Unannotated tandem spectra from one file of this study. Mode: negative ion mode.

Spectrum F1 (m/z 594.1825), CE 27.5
strong (>30%): 61.988 175.040
medium (5-30%): 59.014 201.019 381.082

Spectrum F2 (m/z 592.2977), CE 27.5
strong (>30%): 61.988

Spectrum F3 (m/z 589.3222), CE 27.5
strong (>30%): 75.009

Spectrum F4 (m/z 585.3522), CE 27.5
strong (>30%): 61.988

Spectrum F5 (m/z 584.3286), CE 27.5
strong (>30%): 61.988

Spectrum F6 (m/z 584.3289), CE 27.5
strong (>30%): 61.988
medium (5-30%): 521.333
weak (<5%): 59.014

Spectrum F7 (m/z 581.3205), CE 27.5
strong (>30%): 61.988

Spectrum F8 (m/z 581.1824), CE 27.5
strong (>30%): 78.959 115.921 179.892 196.895 581.182
medium (5-30%): 80.965 99.926 116.929 152.996 171.007 172.955 178.884 180.900 235.918 236.926 473.139 490.143 545.159

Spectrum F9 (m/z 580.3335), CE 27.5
strong (>30%): 61.988
medium (5-30%): 80.965
weak (<5%): 70.002 225.006

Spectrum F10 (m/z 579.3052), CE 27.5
strong (>30%): 61.988

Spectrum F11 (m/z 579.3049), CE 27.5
strong (>30%): 61.988

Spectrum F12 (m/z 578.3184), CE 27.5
strong (>30%): 61.988
medium (5-30%): 80.965

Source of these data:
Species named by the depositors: Ficus carica
Acquired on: Q Exactive
Data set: Reference metabolome of Ficus carica, several tissues, redundant spectra removed
